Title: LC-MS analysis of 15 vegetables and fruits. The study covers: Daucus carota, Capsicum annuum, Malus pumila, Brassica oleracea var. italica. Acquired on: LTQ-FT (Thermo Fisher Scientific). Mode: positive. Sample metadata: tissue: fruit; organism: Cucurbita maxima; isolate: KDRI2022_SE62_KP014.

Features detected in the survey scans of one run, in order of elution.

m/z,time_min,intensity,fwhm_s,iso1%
409.110,23.68,1.5e4,13,-
286.102,23.68,1.4e4,18,-
229.154,23.68,5.2e3,96,-
502.249,23.72,8.4e3,12,-
280.139,23.72,7.1e3,12,-
959.670,23.72,6.7e3,71,-
269.088,23.72,4.3e3,94,-
748.640,23.77,1.1e4,81,-
964.821,23.77,9.0e3,122,-
846.066,23.77,6.7e3,74,-
1120.598,23.77,5.4e3,45,-
380.301,23.77,4.6e3,22,-
739.246,23.82,2.1e4,12,-
505.248,23.82,1.6e4,67,-
321.165,23.82,1.1e4,17,-
190.071,23.82,5.0e3,19,-
845.081,23.82,3.7e3,17,-
382.206,23.87,4.1e4,24,21
474.217,23.87,8.9e3,32,-
132.102,23.87,8.1e3,42,-
312.164,23.87,4.3e3,22,-
341.227,23.87,4.1e3,35,-
499.074,23.87,4.0e3,38,-
324.129,23.87,3.5e3,14,-
527.230,23.92,1.1e4,79,-
307.185,23.92,6.3e3,29,-
289.068,23.96,8.1e3,50,-
525.215,23.96,5.5e3,47,-
371.604,24.00,2.7e4,15,-
307.102,24.00,3.5e3,56,-
322.106,24.09,1.6e4,18,-
271.158,24.09,6.7e3,83,-
296.170,24.16,2.4e4,97,-
309.118,24.21,8.6e3,16,-
424.066,24.21,4.7e3,11,-
292.087,24.21,3.7e3,66,-
241.154,24.27,2.1e4,41,13
348.070,24.27,1.3e4,16,-
294.154,24.27,7.6e3,37,-
425.070,24.27,6.8e3,28,-
383.207,24.35,1.2e4,15,-
391.144,24.35,1.2e4,15,-
847.065,24.35,6.7e3,39,-
357.165,24.35,5.5e3,22,-
611.598,24.35,3.9e3,25,-
182.985,24.35,3.0e3,42,-
432.186,24.43,4.6e4,22,26
524.196,24.43,1.3e4,22,-
371.144,24.51,4.3e3,35,-
207.159,24.51,4.2e3,132,-
437.349,24.64,4.1e3,31,-
382.206,24.70,1.7e4,21,-
307.186,24.70,1.4e4,11,-
259.092,24.75,4.3e4,25,-
132.102,24.75,8.9e3,21,-
670.706,24.75,7.0e3,263,-
440.173,24.75,4.7e3,58,-
443.187,24.81,3.9e4,13,-
614.738,24.81,2.7e4,34,-
964.824,24.81,1.1e4,29,-
390.209,24.87,2.8e4,21,-
843.093,24.87,1.9e4,55,-
751.766,24.87,7.0e3,25,-
1124.104,24.87,6.1e3,37,-
841.135,24.87,5.9e3,21,-
235.169,24.92,3.6e3,21,-
962.238,24.99,1.5e4,61,-
846.068,24.99,9.9e3,25,-
967.421,24.99,9.4e3,70,-
615.789,24.99,8.7e3,131,-
674.482,25.06,1.6e4,73,-
610.564,25.06,1.1e4,221,-
352.044,25.13,1.3e4,27,-
237.087,25.13,1.2e4,12,-
341.229,25.13,4.1e3,22,-
529.207,25.17,4.2e4,12,-
415.180,25.17,2.9e4,16,-
525.214,25.17,2.6e4,22,-
439.170,25.17,2.3e4,62,-
549.211,25.17,2.0e4,8,-
289.068,25.17,1.9e4,22,-
273.094,25.17,1.6e4,22,-
280.088,25.17,1.3e4,11,-
538.126,25.17,1.1e4,33,-
353.052,25.17,1.1e4,55,-
364.160,25.17,9.7e3,11,-
284.170,25.17,5.6e3,19,-
348.128,25.26,1.9e4,25,-
195.087,25.26,5.3e3,155,-
369.057,25.31,5.3e3,21,-
358.170,25.37,1.9e4,11,-
466.190,25.37,1.8e4,14,-
400.182,25.37,9.2e3,14,-
487.122,25.37,7.1e3,11,-
269.088,25.48,2.8e4,18,-
580.258,25.61,2.4e4,10,-
328.138,25.61,2.1e4,10,-
258.144,25.61,1.6e4,14,-
964.817,25.61,8.1e3,25,-
562.949,25.61,5.8e3,72,-
416.184,25.61,3.7e3,21,-
558.160,25.66,3.7e4,17,36
624.249,25.66,3.7e4,20,-
529.204,25.66,2.2e4,17,-
372.129,25.66,1.8e4,17,-
613.678,25.66,1.0e4,22,-
543.204,25.66,6.6e3,20,-
549.197,25.66,5.9e3,22,-
300.190,25.66,3.5e3,36,-
420.107,25.72,2.7e4,13,-
364.160,25.72,9.9e3,44,-
847.057,25.72,6.7e3,76,-
369.114,25.72,5.4e3,29,-
392.286,25.72,4.3e3,30,-
549.255,25.72,3.7e3,22,-
286.092,25.76,9.6e3,17,-
314.144,25.76,7.4e3,35,-
845.079,25.76,3.5e3,36,-
383.145,25.84,8.4e3,16,-
385.089,25.91,3.6e3,25,-
429.186,25.98,3.7e4,28,20
509.200,25.98,9.4e3,19,-
392.291,25.98,4.4e3,34,-
372.186,26.02,2.1e4,29,-
750.203,26.02,1.3e4,75,-
355.159,26.02,1.3e4,34,-
237.086,26.02,1.2e4,14,-
287.221,26.02,1.1e4,831,-
309.117,26.02,7.7e3,21,-
729.168,26.02,6.0e3,19,-
636.206,26.02,6.0e3,63,-
502.118,26.02,3.4e3,39,-
199.169,26.02,3.1e3,85,-
529.206,26.08,3.6e4,14,-
415.180,26.08,2.4e4,14,-
406.147,26.08,1.4e4,11,-
607.274,26.08,1.3e4,12,-
585.235,26.08,1.2e4,26,-
385.170,26.08,1.1e4,29,-
517.248,26.08,9.4e3,31,-
323.091,26.08,9.1e3,36,-
371.145,26.08,8.7e3,29,-
399.185,26.08,8.5e3,14,-
1124.113,26.08,5.2e3,21,-
418.206,26.08,4.4e3,14,-
297.092,26.08,4.2e3,47,-
563.253,26.13,2.4e4,14,-
347.065,26.13,1.5e4,17,-
549.208,26.13,1.3e4,11,-
616.162,26.13,1.3e4,11,-
353.052,26.13,1.2e4,22,-
407.152,26.13,1.2e4,17,-
280.087,26.13,1.1e4,19,-
423.124,26.13,1.0e4,21,-
964.820,26.13,9.4e3,74,-
595.146,26.13,8.9e3,12,-
490.211,26.13,8.6e3,22,-
398.163,26.13,6.5e3,15,-
580.282,26.13,6.2e3,11,-
272.101,26.13,5.0e3,11,-
325.112,26.13,4.5e3,67,-
285.082,26.18,1.0e4,34,-
221.092,26.21,9.2e3,19,-
709.251,26.21,7.9e3,19,-
414.139,26.21,4.7e3,15,-
257.112,26.21,4.1e3,20,-
675.542,26.21,3.3e3,34,-
439.170,26.27,3.3e4,34,22
282.154,26.27,1.7e4,29,-
310.186,26.27,1.4e4,16,-
293.123,26.33,2.2e4,39,17
332.279,26.33,3.7e3,88,-
416.141,26.40,1.0e4,27,-
502.191,26.40,8.4e3,32,-
354.121,26.40,4.0e3,51,-
611.598,26.40,3.8e3,33,-
348.128,26.47,3.8e4,18,-
421.112,26.47,2.2e4,32,-
314.144,26.47,2.0e4,22,-
930.284,26.47,8.5e3,22,-
342.175,26.47,5.0e3,18,-
563.175,26.55,2.5e4,29,37
595.198,26.55,7.0e3,28,-
298.115,26.55,6.6e3,25,-
760.267,26.55,6.5e3,25,-
725.227,26.55,4.8e3,29,-
348.164,26.55,4.2e3,25,-
745.534,26.55,3.7e3,47,-
325.068,26.62,1.6e4,37,-
590.243,26.62,1.1e4,28,-
298.149,26.62,5.7e3,15,-
615.789,26.62,5.3e3,61,-
271.074,26.69,4.2e4,28,11
355.159,26.69,3.3e4,15,-
309.117,26.69,1.7e4,15,-
393.115,26.69,7.9e3,11,-
509.217,26.69,7.2e3,20,-
206.102,26.69,5.9e3,23,-
326.180,26.69,5.6e3,25,-
626.121,26.69,3.8e3,28,-
364.160,26.75,2.6e4,19,-
423.125,26.75,2.0e4,19,-
385.170,26.75,2.0e4,19,-
286.092,26.75,1.6e4,19,-
369.114,26.75,1.3e4,15,-
385.088,26.75,1.3e4,19,-
407.151,26.75,1.2e4,19,-
430.227,26.75,8.5e3,11,-
402.196,26.75,7.4e3,15,-
319.283,26.75,3.8e3,19,-
268.061,26.80,5.2e3,113,-
312.201,26.80,5.0e3,20,-
443.158,26.87,4.9e4,20,20
285.083,26.87,2.1e4,16,-
310.186,26.87,8.6e3,38,-
414.140,26.87,5.7e3,16,-
316.102,26.87,4.2e3,48,-
328.160,26.94,3.2e4,79,13
349.088,26.94,1.4e4,35,-
333.115,26.94,9.8e3,47,-
198.185,26.94,8.9e3,888,-
333.300,26.94,4.6e3,229,-
356.191,27.01,1.7e4,26,19
424.102,27.01,1.0e4,20,-
421.111,27.08,3.3e4,17,24
495.090,27.08,1.4e4,17,-
502.189,27.08,1.3e4,25,-
563.174,27.14,4.8e4,15,29
748.640,27.14,1.2e4,87,-
847.069,27.14,6.1e3,13,-
814.299,27.14,5.9e3,13,-
437.344,27.14,4.0e3,48,-
967.425,27.18,6.6e3,81,-
590.243,27.23,3.7e4,16,-
537.196,27.23,3.0e4,16,-
332.170,27.23,1.3e4,23,-
539.224,27.23,1.3e4,14,-
592.189,27.23,1.1e4,13,-
751.766,27.23,5.2e3,84,-
553.204,27.23,4.8e3,24,-
626.129,27.26,3.0e4,16,-
325.068,27.26,2.6e4,16,-
298.114,27.26,1.2e4,13,-
452.191,27.26,1.1e4,19,-
309.094,27.26,9.7e3,11,-
298.024,27.26,7.4e3,28,-
348.163,27.26,5.9e3,16,-
690.379,27.26,5.7e3,43,-
303.003,27.26,4.6e3,18,-
271.074,27.31,3.9e4,24,11
959.664,27.31,6.3e3,63,-
172.169,27.31,4.2e3,155,-
358.170,27.40,3.9e4,23,-
560.183,27.40,2.6e4,19,-
379.100,27.40,1.2e4,30,-
426.160,27.40,1.1e4,19,-
363.125,27.40,6.7e3,30,-
421.167,27.40,5.3e3,35,-
386.201,27.48,1.6e4,20,-
424.102,27.48,9.8e3,25,-
274.006,27.48,8.6e3,42,-
839.158,27.48,4.8e3,48,-
232.980,27.48,3.6e3,54,-
360.147,27.57,5.0e4,19,14
476.175,27.57,2.2e4,19,-
199.988,27.57,5.8e3,39,-
207.159,27.57,4.9e3,92,-
591.854,27.57,3.6e3,37,-
332.279,27.57,3.6e3,119,-
247.128,27.72,5.4e3,17,-
416.212,27.79,1.9e4,17,-
444.243,27.79,1.3e4,17,-
311.123,27.79,5.7e3,12,-
825.281,27.85,1.4e4,26,-
349.208,27.85,6.8e3,42,-
846.076,27.85,6.0e3,80,-
377.122,27.93,2.6e4,22,16
298.149,27.93,1.1e4,18,-
451.098,27.93,8.3e3,26,-
458.202,27.93,7.5e3,17,-
326.181,27.93,6.8e3,18,-
840.138,27.93,3.5e3,22,-
476.175,28.01,3.4e4,22,-
622.211,28.01,3.3e4,19,-
367.149,28.01,3.2e4,22,25
360.147,28.01,3.2e4,19,-
962.240,28.01,7.8e3,36,-
407.057,28.09,7.6e3,22,-
688.148,28.09,5.8e3,38,-
1124.094,28.09,4.0e3,34,-
443.154,28.16,2.4e4,15,-
478.250,28.16,1.6e4,18,-
433.192,28.16,7.4e3,21,-
365.065,28.21,5.6e3,14,-
370.206,28.21,4.1e3,16,-
279.159,28.21,3.0e3,95,-
436.341,28.26,1.4e4,510,-
372.183,28.26,1.0e4,21,-
564.229,28.26,7.3e3,21,-
392.287,28.26,4.2e3,84,-
235.168,28.31,3.3e3,36,-
492.183,28.36,9.7e3,16,-
847.059,28.36,6.9e3,33,-
557.196,28.44,3.6e4,16,-
419.145,28.44,1.7e4,11,-
454.133,28.44,1.5e4,16,-
622.212,28.44,1.3e4,15,-
330.118,28.44,1.2e4,69,-
386.084,28.44,8.5e3,23,-
279.101,28.44,5.1e3,15,-
370.110,28.44,4.7e3,26,-
393.186,28.44,3.5e3,26,-
245.065,28.50,1.7e4,42,-
471.148,28.50,1.0e4,23,-
365.155,28.50,9.0e3,58,-
145.049,28.50,3.0e3,40,-
294.263,28.57,6.4e3,302,-
370.171,28.64,1.9e4,15,-
415.170,28.64,8.0e3,19,-
592.530,28.64,6.7e3,27,-
328.139,28.80,3.5e4,33,16
592.863,28.80,6.0e3,38,-
420.168,28.92,1.7e4,18,-
470.271,28.92,1.4e4,18,-
530.267,28.99,1.8e4,17,-
415.169,28.99,1.2e4,15,-
513.207,29.06,3.4e4,34,26
640.259,29.06,2.2e4,37,-
494.205,29.06,2.0e4,21,-
463.119,29.06,1.9e4,11,-
846.072,29.06,1.4e4,24,-
492.187,29.10,3.6e4,16,-
546.253,29.10,1.6e4,13,-
380.182,29.10,1.1e4,17,-
331.164,29.16,4.1e4,16,-
714.231,29.16,3.7e4,16,-
610.564,29.16,2.8e4,28,-
962.237,29.16,2.6e4,40,-
564.261,29.16,2.5e4,16,-
508.201,29.16,1.5e4,28,-
414.282,29.16,1.1e4,24,-
612.645,29.21,5.2e4,33,-
843.093,29.21,4.9e4,24,-
747.087,29.21,4.8e4,24,-
556.361,29.21,4.2e4,24,-
964.824,29.21,4.2e4,28,-
748.639,29.21,3.9e4,33,-
967.410,29.21,3.5e4,28,-
674.481,29.21,3.5e4,28,-
615.791,29.21,2.5e4,24,-
801.284,29.26,3.6e4,28,-
613.682,29.26,2.6e4,22,-
847.069,29.26,2.4e4,28,-
220.118,29.26,2.1e4,33,-
654.238,29.33,4.8e4,11,-
482.201,29.33,4.5e4,18,-
656.252,29.33,2.1e4,15,-
605.301,29.53,1.6e4,25,-
286.074,29.61,6.0e3,13,-
262.092,29.61,5.1e3,20,-
409.149,29.69,3.0e4,20,26
432.165,29.69,1.4e4,24,-
391.138,29.69,1.4e4,23,-
450.175,29.69,1.3e4,16,-
272.095,29.69,1.1e4,20,-
444.185,29.69,9.4e3,20,-
466.248,29.69,5.5e3,18,-
219.133,29.69,5.3e3,15,-
344.173,29.74,4.1e3,15,-
368.097,29.80,2.3e4,30,-
469.145,29.86,1.3e4,16,-
307.092,29.86,1.1e4,16,-
513.159,29.86,6.6e3,16,-
486.171,29.86,6.3e3,16,-
330.118,29.86,4.8e3,30,-
311.112,29.86,4.2e3,10,-
359.169,29.86,3.6e3,18,-
416.138,29.86,3.4e3,34,-
355.149,29.91,3.0e4,18,23
365.194,29.91,8.3e3,14,-
613.667,29.91,7.0e3,21,-
412.146,29.96,2.4e4,19,-
272.160,29.96,5.4e3,39,-
392.288,30.04,4.0e3,46,-
456.140,30.04,4.0e3,22,-
331.319,30.04,3.1e3,37,-
338.180,30.10,1.3e4,37,-
492.208,30.10,1.0e4,37,-
326.086,30.10,1.0e4,32,-
227.102,30.10,9.1e3,35,-
377.084,30.10,4.2e3,30,-
839.171,30.10,4.2e3,40,-
546.210,30.18,1.1e4,34,-
288.126,30.18,8.8e3,19,-
615.789,30.18,6.5e3,231,-
847.057,30.18,6.5e3,63,-
310.149,30.18,6.3e3,28,-
839.159,30.18,4.8e3,98,-
221.091,30.18,4.0e3,24,-
751.767,30.18,3.8e3,31,-
